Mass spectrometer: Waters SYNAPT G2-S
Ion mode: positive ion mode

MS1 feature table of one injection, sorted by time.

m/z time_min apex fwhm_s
805.2368 0.30 3.7e2 48
445.0843 0.38 3.4e2 40
808.7391 0.44 3.0e2 32
318.2784 0.52 2.4e2 20
381.1139 0.57 3.9e2 23
629.3170 0.57 2.7e2 40
838.7720 0.57 2.6e2 33
359.2403 0.57 2.3e2 40
366.1621 0.63 3.3e2 28
564.3544 0.63 2.9e2 33
207.0347 0.71 6.5e2 25
182.1719 0.71 3.6e2 32
231.2513 0.71 3.4e2 52
349.1852 0.71 2.4e2 33
265.0198 0.77 2.4e2 35
218.1106 0.77 2.3e2 25
224.1640 0.85 2.8e2 40
665.4209 0.85 2.7e2 45
223.2183 0.91 4.1e2 32
164.1078 0.91 2.8e2 21
817.6724 0.91 2.8e2 23
162.0905 0.91 2.3e2 52
763.2128 0.99 9.8e2 43
305.1542 0.99 5.5e2 23
195.1840 0.99 5.3e2 40
413.2646 0.99 5.0e2 52
347.3124 0.99 3.0e2 25
211.1813 0.99 2.9e2 48
369.3838 1.04 7.8e2 40
331.1510 1.04 3.9e2 40
775.6084 1.97 1.0e3 30
484.3828 2.09 1.1e3 21
297.0454 2.18 1.4e3 145
795.5065 2.18 1.2e3 26
149.0235 2.24 1.3e3 300
782.5065 2.24 1.2e3 59
614.1779 2.24 1.1e3 59
804.4808 2.24 1.1e3 41
828.4866 2.32 1.2e3 55
761.4434 2.32 1.1e3 26
499.2337 2.32 1.0e3 43
827.5606 2.32 8.4e2 33
357.0121 2.38 1.2e3 112
282.0512 2.38 1.0e3 206
754.4755 2.46 1.2e3 46
778.4739 2.46 1.2e3 62
725.2270 2.46 1.0e3 38
207.0322 2.46 7.8e2 215
323.1955 2.46 7.5e2 46
828.4992 2.52 1.4e3 50
594.3743 2.52 1.3e3 21
448.3405 2.52 1.3e3 33
835.6619 2.52 1.0e3 29
326.9651 2.52 9.4e2 43
622.4026 2.52 9.3e2 24
829.7133 2.52 8.8e2 26
747.5713 2.58 1.3e3 21
426.3564 2.58 1.1e3 33
760.6507 2.58 9.2e2 29
837.6071 2.67 1.2e3 34
222.0981 2.67 8.3e2 29
621.3929 2.67 7.6e2 42
773.6378 2.67 7.4e2 38
353.2468 2.73 8.8e2 21
483.2920 2.73 8.6e2 46
522.2859 2.73 6.9e2 36
532.3103 2.81 1.3e3 70
143.0302 2.81 9.9e2 21
848.5422 2.81 8.5e2 29
537.2445 2.87 6.6e2 45
195.1859 2.87 5.8e2 21
159.0079 2.95 1.0e3 17
813.6073 2.95 7.7e2 75
550.3294 3.01 1.0e3 38
117.0703 3.01 4.5e2 38
817.6174 3.07 7.2e2 33
209.2006 3.07 6.6e2 116
538.3854 3.15 1.1e3 21
118.0653 3.15 8.8e2 145
201.1634 3.15 6.5e2 112
154.0770 3.15 5.6e2 99
552.4005 3.21 1.2e3 53
387.2877 3.21 1.1e3 38
530.3221 3.21 1.1e3 29
483.2702 3.21 9.5e2 29
550.3858 3.21 8.7e2 41
396.1883 3.21 8.5e2 29
161.1324 3.21 6.8e2 116
187.1480 3.21 6.7e2 46
285.3335 3.21 5.5e2 29
475.2185 3.29 9.4e2 25
571.3577 3.29 9.2e2 54
359.2572 3.29 8.0e2 25
540.2845 3.35 1.4e3 63
442.3498 3.35 1.4e3 24
249.1625 3.35 1.2e3 38
440.3353 3.35 1.0e3 54
504.3417 3.35 1.0e3 66
548.2704 3.35 9.6e2 17
508.3726 3.35 9.3e2 37
